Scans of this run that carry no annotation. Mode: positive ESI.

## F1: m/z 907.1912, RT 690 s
150.1243 : 0.10; 158.9620 : 0.10; 226.9497 : 1.00; 310.3077 : 0.10; 311.2939 : 0.11; 311.9225 : 0.11; 333.9475 : 0.10; 362.9243 : 0.28; 393.9597 : 0.10; 411.2447 : 0.10; 430.9163 : 0.20; 434.8756 : 0.10; 444.0683 : 0.10; 469.3175 : 0.15; 494.5627 : 0.63; 495.5671 : 0.11; 498.9031 : 0.12; 566.8733 : 0.25; 634.8726 : 0.21; 661.3130 : 0.13; 702.8708 : 0.27; 770.8406 : 0.27; 771.5097 : 0.11; 808.3585 : 0.11; 818.8746 : 0.10; 903.5681 : 0.16; 904.5688 : 0.11; 905.5649 : 0.19

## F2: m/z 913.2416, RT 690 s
158.9616 : 0.16; 200.9530 : 0.10; 216.9206 : 0.11; 226.9484 : 0.49; 246.9324 : 0.09; 265.9619 : 0.09; 292.9633 : 0.11; 294.9418 : 0.17; 300.9805 : 0.11; 362.9367 : 0.11; 430.9485 : 0.13; 431.9265 : 0.13; 442.3091 : 0.10; 467.8492 : 0.10; 478.8222 : 0.09; 494.5618 : 1.00; 495.5674 : 0.63; 496.5826 : 0.21; 497.5530 : 0.14; 539.3729 : 0.10; 605.7880 : 0.10; 641.9577 : 0.10; 707.6445 : 0.10; 709.8586 : 0.10; 769.7092 : 0.10; 805.5608 : 0.10; 909.7838 : 0.12; 910.8163 : 0.09

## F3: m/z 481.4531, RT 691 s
174.9345 : 0.14; 179.0022 : 0.11; 226.9410 : 0.08; 226.9628 : 0.12; 232.9851 : 0.10; 239.8714 : 0.15; 243.9314 : 0.10; 257.2689 : 0.09; 261.1385 : 0.09; 313.0733 : 0.11; 341.8148 : 0.10; 343.1311 : 0.15; 343.2215 : 0.13; 371.1703 : 0.09; 396.1435 : 0.12; 411.2457 : 0.14; 437.2574 : 0.12; 440.3457 : 0.13; 441.2968 : 1.00; 441.3494 : 0.10; 442.2951 : 0.25; 464.5168 : 0.12; 477.6660 : 0.09; 479.2458 : 0.11; 479.4217 : 0.08

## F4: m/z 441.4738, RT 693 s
133.8462 : 0.14; 173.1153 : 0.17; 214.2628 : 0.17; 226.9480 : 0.18; 229.0991 : 0.18; 242.2842 : 0.16; 243.2918 : 0.14; 252.0526 : 0.14; 287.3282 : 0.19; 292.0149 : 0.20; 304.9789 : 0.22; 317.2166 : 0.14; 331.1873 : 0.15; 359.1829 : 0.15; 371.2395 : 0.16; 372.1755 : 0.17; 375.2332 : 0.21; 438.2269 : 0.19; 438.5068 : 0.94; 439.2027 : 0.22; 439.2335 : 0.25; 439.3074 : 0.18; 439.5060 : 1.00

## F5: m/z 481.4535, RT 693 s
134.9996 : 0.28; 227.9652 : 0.29; 237.0235 : 0.22; 243.3011 : 0.26; 256.2648 : 0.29; 266.1427 : 0.34; 307.2186 : 0.28; 311.1789 : 0.34; 317.1847 : 0.31; 337.0535 : 0.24; 365.3404 : 0.23; 413.2982 : 0.31; 414.2522 : 0.31; 434.2631 : 0.28; 434.3585 : 0.24; 441.2962 : 1.00; 442.2949 : 0.82; 443.2899 : 0.23; 463.3514 : 0.23; 478.1621 : 0.28; 479.2433 : 0.43; 479.4631 : 0.18

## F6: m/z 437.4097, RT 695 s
148.0520 : 0.50; 215.1309 : 0.53; 251.9980 : 0.41; 252.8699 : 0.45; 271.1508 : 0.45; 284.3070 : 0.60; 297.2321 : 0.45; 298.9841 : 0.53; 315.1530 : 0.44; 320.8634 : 0.35; 322.8786 : 0.49; 366.3400 : 0.44; 371.1757 : 1.00; 414.7664 : 0.56; 419.2198 : 0.51; 434.2639 : 0.44; 434.3032 : 0.41; 435.2076 : 0.53; 435.2393 : 0.52; 435.2873 : 0.43

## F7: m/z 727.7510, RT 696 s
150.1364 : 0.33; 184.8843 : 0.32; 226.9488 : 0.33; 239.0518 : 0.40; 252.8768 : 0.33; 257.0003 : 0.39; 304.9724 : 0.34; 320.8618 : 0.73; 349.2700 : 0.31; 352.9085 : 0.32; 357.0470 : 0.42; 371.1693 : 0.41; 463.2557 : 0.33; 482.7397 : 0.35; 494.5723 : 0.50; 498.9430 : 0.40; 504.9204 : 0.33; 593.8206 : 0.39; 594.9022 : 0.32; 596.8401 : 0.33; 657.0730 : 0.32; 657.3663 : 0.32; 677.5592 : 0.35; 684.6573 : 0.44; 685.4268 : 1.00; 686.4376 : 0.78; 725.4189 : 0.53; 725.6736 : 0.33

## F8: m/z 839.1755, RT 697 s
130.1544 : 0.07; 158.9676 : 0.13; 173.0770 : 0.08; 179.1139 : 0.07; 226.9505 : 1.00; 228.9573 : 0.12; 244.9198 : 0.07; 259.9148 : 0.07; 265.9704 : 0.07; 291.2059 : 0.08; 292.2049 : 0.09; 294.9464 : 0.15; 295.0654 : 0.07; 336.9435 : 0.08; 362.9394 : 0.10; 425.1479 : 0.08; 430.9203 : 0.11; 498.9071 : 0.11; 499.8891 : 0.10; 537.9046 : 0.07; 545.3976 : 0.08; 566.8842 : 0.21; 568.8824 : 0.07; 597.4393 : 0.06; 614.4089 : 0.07; 702.8564 : 0.35; 706.6201 : 0.15; 771.4946 : 0.09

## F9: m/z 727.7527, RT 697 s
96.0610 : 0.20; 159.1569 : 0.26; 220.9394 : 0.19; 223.1541 : 0.20; 226.9466 : 0.22; 230.9426 : 0.20; 321.8647 : 0.21; 333.2286 : 0.17; 357.1718 : 0.19; 359.2089 : 0.21; 430.9355 : 0.19; 440.9427 : 0.25; 441.3062 : 0.24; 459.9011 : 0.21; 522.1624 : 0.18; 553.2551 : 0.23; 557.2730 : 0.19; 557.4045 : 0.18; 655.9579 : 0.19; 658.3708 : 0.19; 663.6802 : 0.22; 685.4385 : 0.79; 686.4307 : 1.00; 687.4440 : 0.37; 714.5165 : 0.24; 724.5660 : 0.19; 724.6282 : 0.20; 725.4533 : 0.19

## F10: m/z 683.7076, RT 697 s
93.0679 : 0.48; 137.1137 : 0.60; 151.0719 : 0.51; 155.1513 : 0.58; 226.9576 : 0.88; 228.9603 : 0.47; 252.2766 : 0.48; 254.0684 : 0.49; 264.2794 : 0.55; 271.0727 : 0.60; 305.9710 : 0.47; 312.2816 : 0.49; 314.9559 : 0.48; 355.0579 : 0.47; 404.2069 : 0.51; 430.9124 : 1.00; 434.1838 : 0.51; 437.0824 : 0.61; 443.2268 : 0.51; 485.7705 : 0.67; 584.3136 : 0.51; 597.1913 : 0.49; 612.3492 : 0.51; 613.3280 : 0.81; 616.0671 : 0.67; 643.3358 : 0.62; 667.6461 : 0.61; 680.7805 : 0.58

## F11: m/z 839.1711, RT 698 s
122.0975 : 0.11; 158.9648 : 0.28; 175.9561 : 0.11; 226.9506 : 1.00; 362.9230 : 0.29; 430.9101 : 0.19; 486.9232 : 0.11; 494.5747 : 0.10; 498.8932 : 0.14; 566.8867 : 0.49; 567.8876 : 0.15; 568.8619 : 0.12; 634.8659 : 0.22; 637.4534 : 0.10; 639.9021 : 0.10; 673.3858 : 0.10; 679.3364 : 0.10; 702.8542 : 0.24; 703.8535 : 0.17; 704.8522 : 0.12; 705.6659 : 0.10; 706.6448 : 0.20; 707.6393 : 0.38; 770.8484 : 0.24; 771.4733 : 0.14; 771.8524 : 0.11; 772.4919 : 0.11; 837.5615 : 0.24

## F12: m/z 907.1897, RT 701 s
122.0956 : 0.10; 158.9626 : 0.22; 226.9507 : 1.00; 227.9650 : 0.10; 228.9694 : 0.09; 252.2071 : 0.10; 265.9615 : 0.17; 283.2617 : 0.11; 362.9256 : 0.40; 363.1717 : 0.10; 363.9328 : 0.09; 430.9140 : 0.12; 474.9432 : 0.10; 494.5680 : 0.60; 495.5726 : 0.12; 498.8951 : 0.30; 499.9267 : 0.14; 573.8476 : 0.10; 634.8746 : 0.32; 635.8823 : 0.10; 662.3035 : 0.14; 681.4661 : 0.10; 702.8575 : 0.26; 743.3779 : 0.10; 770.8519 : 0.27; 903.5751 : 0.13; 904.5359 : 0.11; 904.5776 : 0.24

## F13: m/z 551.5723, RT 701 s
142.1519 : 0.57; 158.9701 : 0.76; 226.9522 : 0.57; 232.1264 : 0.76; 254.2905 : 0.49; 255.2861 : 0.55; 265.9639 : 0.55; 269.2904 : 0.48; 270.1465 : 0.63; 270.9810 : 0.51; 279.1744 : 0.54; 282.3014 : 0.98; 298.3469 : 0.60; 303.0823 : 0.65; 351.1510 : 0.49; 352.0539 : 0.56; 359.2241 : 0.61; 362.9271 : 0.54; 404.9162 : 0.49; 464.5309 : 0.56; 481.2589 : 0.91; 483.2777 : 0.59; 505.5163 : 0.65; 543.3784 : 0.59; 549.3605 : 1.00; 549.4639 : 0.52; 549.4975 : 0.76; 549.6156 : 0.49

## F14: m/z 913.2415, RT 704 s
176.0195 : 0.07; 200.9477 : 0.08; 226.9492 : 0.23; 227.9614 : 0.15; 294.9363 : 0.15; 304.9689 : 0.08; 305.2156 : 0.07; 317.0880 : 0.08; 318.9863 : 0.09; 324.1024 : 0.07; 333.9510 : 0.08; 347.3316 : 0.09; 352.8449 : 0.08; 361.1528 : 0.07; 362.9262 : 0.15; 364.1726 : 0.08; 381.0470 : 0.07; 494.5662 : 1.00; 495.5681 : 0.46; 496.5595 : 0.09; 540.8709 : 0.07; 566.9419 : 0.12; 571.9176 : 0.07; 573.0411 : 0.07; 845.5905 : 0.10; 910.6551 : 0.08; 911.6749 : 0.08; 911.7290 : 0.08

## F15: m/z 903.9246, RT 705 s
103.9059 : 0.09; 194.1275 : 0.10; 216.9264 : 0.10; 226.9512 : 1.00; 227.9491 : 0.12; 241.0833 : 0.11; 294.9304 : 0.10; 295.9506 : 0.10; 362.9202 : 0.20; 393.0518 : 0.10; 419.9570 : 0.10; 430.9164 : 0.11; 432.9400 : 0.10; 497.5883 : 0.14; 498.8971 : 0.25; 509.5941 : 0.09; 514.0052 : 0.11; 566.8952 : 0.25; 616.4313 : 0.09; 625.2456 : 0.10; 634.8748 : 0.20; 645.0514 : 0.10; 661.3137 : 0.14; 702.8733 : 0.12; 703.8862 : 0.10; 770.8497 : 0.30; 900.7621 : 0.11; 901.1623 : 0.10

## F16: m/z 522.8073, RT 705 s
173.0755 : 0.32; 175.1048 : 0.34; 184.8762 : 0.28; 196.0646 : 0.36; 203.9087 : 0.34; 226.9465 : 0.31; 239.9540 : 0.27; 270.3130 : 1.00; 272.3348 : 0.43; 286.3400 : 0.32; 338.9032 : 0.29; 375.1974 : 0.35; 388.8419 : 0.31; 453.2766 : 0.42; 455.3008 : 0.49; 456.3146 : 0.62; 457.3309 : 0.28; 464.5670 : 0.31; 484.3498 : 0.28; 490.2923 : 0.38; 492.7449 : 0.39; 503.3346 : 0.31; 512.1666 : 0.29; 519.3192 : 0.29; 519.7545 : 0.34; 520.5078 : 0.42; 520.5789 : 0.75; 522.8111 : 0.34

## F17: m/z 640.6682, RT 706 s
99.0419 : 0.51; 122.0957 : 0.53; 134.9992 : 0.60; 158.9633 : 0.53; 165.0128 : 0.49; 172.1110 : 0.47; 189.0850 : 0.51; 199.0934 : 0.47; 217.0495 : 0.64; 226.9504 : 0.53; 232.9817 : 0.54; 265.9601 : 0.82; 267.1653 : 0.51; 283.2637 : 1.00; 298.3136 : 0.46; 312.3054 : 0.51; 371.1679 : 0.89; 437.1772 : 0.57; 512.8242 : 0.47; 538.3060 : 0.54; 552.1688 : 0.52; 553.2821 : 0.47; 554.2982 : 0.46; 569.3156 : 0.54; 607.3658 : 0.60; 637.4069 : 0.48; 637.5090 : 0.51; 637.8456 : 0.49

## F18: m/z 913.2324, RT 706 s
120.9854 : 0.11; 135.0015 : 0.07; 158.9609 : 0.14; 226.9494 : 0.23; 229.9695 : 0.08; 263.0156 : 0.07; 265.9590 : 0.13; 268.9700 : 0.07; 310.8446 : 0.07; 311.3008 : 0.07; 363.9221 : 0.07; 436.9484 : 0.08; 453.2384 : 0.09; 494.5643 : 1.00; 495.5696 : 0.58; 496.5692 : 0.20; 501.0161 : 0.08; 540.8801 : 0.07; 566.8851 : 0.09; 572.8459 : 0.07; 585.7369 : 0.08; 630.4354 : 0.07; 645.4811 : 0.07; 741.8744 : 0.07; 779.7937 : 0.07; 809.4675 : 0.07; 909.6732 : 0.09; 911.7021 : 0.13

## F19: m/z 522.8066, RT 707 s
152.1398 : 0.52; 158.9886 : 0.62; 181.1967 : 0.48; 184.8882 : 0.51; 192.1452 : 0.67; 216.9237 : 0.54; 232.9058 : 0.54; 232.9756 : 1.00; 235.1002 : 0.49; 237.1455 : 0.73; 268.2940 : 0.45; 270.3091 : 0.91; 272.7391 : 0.48; 273.0974 : 0.71; 275.2420 : 0.52; 282.3040 : 0.45; 283.1106 : 0.52; 305.1255 : 0.64; 353.3425 : 0.56; 456.3022 : 0.47; 477.9044 : 0.47; 481.1110 : 0.51; 489.3460 : 0.56; 514.8903 : 0.60; 519.2335 : 0.67; 519.5754 : 0.47; 520.5747 : 0.60; 521.2075 : 0.47

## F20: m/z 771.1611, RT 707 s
51.0566 : 0.14; 108.0786 : 0.11; 158.9628 : 0.25; 177.0666 : 0.09; 195.0631 : 0.11; 200.0914 : 0.10; 226.9510 : 1.00; 227.9587 : 0.12; 263.1643 : 0.11; 287.1489 : 0.11; 295.0240 : 0.09; 302.2339 : 0.11; 362.9221 : 0.12; 425.2172 : 0.12; 430.9155 : 0.43; 465.2281 : 0.12; 498.9062 : 0.36; 517.9512 : 0.11; 524.3191 : 0.13; 566.8798 : 0.33; 634.8906 : 0.15; 702.8424 : 0.14; 705.4642 : 0.09; 706.6247 : 0.14; 707.6331 : 0.12; 711.6360 : 0.14; 768.8323 : 0.09; 769.4625 : 0.12

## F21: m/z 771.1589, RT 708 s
160.9622 : 0.17; 203.1773 : 0.15; 226.9529 : 1.00; 227.9626 : 0.16; 228.9477 : 0.15; 270.9698 : 0.15; 294.9417 : 0.22; 362.9293 : 0.49; 363.9314 : 0.15; 363.9807 : 0.15; 367.8056 : 0.15; 369.1882 : 0.18; 430.4370 : 0.17; 430.9126 : 0.19; 469.9193 : 0.16; 498.9033 : 0.69; 527.9447 : 0.15; 566.8989 : 0.40; 634.8889 : 0.40; 635.8721 : 0.18; 675.5441 : 0.20; 702.6444 : 0.15; 702.8650 : 0.22; 706.6437 : 0.35; 707.6366 : 0.25; 725.3341 : 0.15; 768.7636 : 0.15; 769.5340 : 0.28

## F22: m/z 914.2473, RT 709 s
158.9657 : 0.13; 207.0612 : 0.07; 226.9516 : 0.30; 265.9667 : 0.08; 311.9204 : 0.07; 336.9225 : 0.09; 362.9317 : 0.10; 363.9238 : 0.08; 379.4078 : 0.07; 394.8228 : 0.07; 404.9203 : 0.07; 430.9136 : 0.12; 431.8954 : 0.07; 438.8782 : 0.08; 439.1742 : 0.07; 494.5696 : 1.00; 495.5723 : 0.56; 496.5792 : 0.10; 498.9044 : 0.07; 522.6004 : 0.08; 522.6459 : 0.07; 556.7769 : 0.07; 556.8754 : 0.07; 600.8695 : 0.07; 643.8272 : 0.08; 910.6981 : 0.08; 912.4966 : 0.10; 912.6327 : 0.09

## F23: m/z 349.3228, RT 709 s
144.0981 : 0.36; 153.0742 : 0.28; 158.9639 : 0.31; 159.0066 : 0.38; 160.1275 : 0.29; 197.9978 : 0.24; 203.1345 : 0.33; 204.1083 : 0.29; 213.0210 : 0.32; 216.9199 : 0.22; 226.9539 : 1.00; 280.9895 : 0.27; 283.1917 : 0.27; 289.1524 : 0.25; 295.9653 : 0.26; 297.2263 : 0.24; 300.3662 : 0.27; 318.6606 : 0.26; 335.2915 : 0.24; 336.2321 : 0.42; 345.1613 : 0.17; 346.1621 : 0.22; 347.1452 : 0.46; 347.1734 : 0.82; 347.2415 : 0.27; 347.2651 : 0.37

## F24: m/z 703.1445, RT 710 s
129.9869 : 0.08; 158.9648 : 0.44; 159.9614 : 0.09; 226.9510 : 0.51; 265.9586 : 0.08; 270.9224 : 0.08; 271.0698 : 0.08; 271.0927 : 0.09; 284.3044 : 0.09; 295.9427 : 0.08; 299.0952 : 0.08; 348.2456 : 0.08; 362.9299 : 0.32; 385.9459 : 0.08; 410.3266 : 0.08; 430.9149 : 1.00; 433.9108 : 0.08; 439.2049 : 0.08; 498.9036 : 0.15; 500.9376 : 0.08; 566.8918 : 0.26; 570.8922 : 0.08; 632.8577 : 0.08; 634.8919 : 0.09; 669.9542 : 0.08; 699.4510 : 0.08; 700.5038 : 0.10; 701.3978 : 0.10

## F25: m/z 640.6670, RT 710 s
150.1272 : 0.45; 158.9641 : 1.00; 265.9659 : 0.44; 283.2635 : 0.99; 301.2082 : 0.40; 312.6935 : 0.41; 317.8194 : 0.44; 329.2639 : 0.46; 362.9171 : 0.70; 401.9401 : 0.44; 405.1280 : 0.43; 409.0419 : 0.42; 470.3889 : 0.46; 500.9332 : 0.58; 505.9398 : 0.49; 506.9942 : 0.50; 553.3004 : 0.41; 561.4382 : 0.50; 563.6042 : 0.41; 566.8968 : 0.46; 576.4391 : 0.43; 600.9954 : 0.42; 608.9428 : 0.52; 609.3896 : 0.62; 637.3541 : 0.76; 637.4174 : 0.97; 638.2007 : 0.46; 638.7761 : 0.48

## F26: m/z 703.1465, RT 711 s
158.9615 : 0.44; 159.9726 : 0.09; 180.1472 : 0.09; 183.1533 : 0.15; 209.0738 : 0.07; 226.9500 : 0.69; 265.9639 : 0.12; 279.1258 : 0.08; 294.9285 : 0.13; 362.9293 : 0.32; 363.9121 : 0.08; 383.1958 : 0.10; 414.8898 : 0.08; 425.3171 : 0.07; 430.9135 : 1.00; 469.9362 : 0.08; 494.5856 : 0.09; 498.9060 : 0.19; 557.2454 : 0.08; 566.8852 : 0.28; 600.5221 : 0.07; 643.3361 : 0.08; 661.4270 : 0.09; 698.3193 : 0.08; 699.4805 : 0.09; 700.9301 : 0.08; 701.3893 : 0.16; 701.6145 : 0.13

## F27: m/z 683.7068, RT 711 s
150.1307 : 0.74; 151.1295 : 0.78; 184.8860 : 0.71; 226.9521 : 0.80; 235.9720 : 0.69; 236.0912 : 0.78; 259.1083 : 0.69; 265.2453 : 0.69; 282.2837 : 0.82; 294.2196 : 0.77; 315.0312 : 0.63; 392.8801 : 0.75; 430.9158 : 1.00; 435.2135 : 0.66; 486.8901 : 0.69; 494.5621 : 0.92; 524.8353 : 0.97; 534.3542 : 0.85; 566.9105 : 0.66; 574.6347 : 0.65; 594.8359 : 0.85; 612.1330 : 0.65; 613.3366 : 0.92; 617.3571 : 0.68; 619.5391 : 0.69; 641.5459 : 0.62; 647.0101 : 0.65; 682.0063 : 0.69

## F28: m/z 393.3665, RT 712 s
107.9724 : 0.70; 120.9850 : 0.54; 158.9632 : 1.00; 210.1082 : 0.45; 218.9140 : 0.55; 226.9562 : 0.60; 255.9255 : 0.53; 265.9558 : 0.47; 271.1825 : 0.53; 317.0053 : 0.51; 328.0388 : 0.51; 328.0856 : 0.47; 349.2017 : 0.60; 355.3708 : 0.49; 391.1532 : 0.40; 391.1861 : 0.45; 391.3914 : 0.50

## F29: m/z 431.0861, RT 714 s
53.9192 : 0.04; 158.9621 : 0.20; 177.1088 : 0.04; 184.9044 : 0.04; 218.9708 : 0.04; 226.8813 : 0.05; 226.9524 : 1.00; 227.9558 : 0.06; 228.9550 : 0.06; 252.1402 : 0.04; 252.8832 : 0.03; 294.9430 : 0.09; 309.2961 : 0.05; 311.3086 : 0.05; 321.1577 : 0.04; 343.1617 : 0.04; 347.1427 : 0.04; 350.9602 : 0.03; 362.9206 : 0.05; 368.3918 : 0.03; 375.2058 : 0.06; 384.9682 : 0.05; 397.2284 : 0.04; 416.2672 : 0.04; 428.1801 : 0.04; 428.2846 : 0.06; 429.1859 : 0.07; 429.3245 : 0.18

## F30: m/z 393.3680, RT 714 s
97.8967 : 0.55; 120.9876 : 0.56; 149.0188 : 0.60; 155.1411 : 0.64; 158.9632 : 0.71; 226.9511 : 0.92; 312.1615 : 0.53; 352.2174 : 0.49; 391.2041 : 0.85; 391.2852 : 1.00

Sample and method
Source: Cyanobacteria
Mass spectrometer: maXis
Preparation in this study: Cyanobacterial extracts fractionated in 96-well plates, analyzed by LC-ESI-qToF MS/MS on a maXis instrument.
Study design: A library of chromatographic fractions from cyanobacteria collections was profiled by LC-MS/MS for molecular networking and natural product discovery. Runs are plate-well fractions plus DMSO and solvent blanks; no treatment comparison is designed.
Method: LC-ESI-qToF MS/MS, maXis
Study: Cyanobacteria
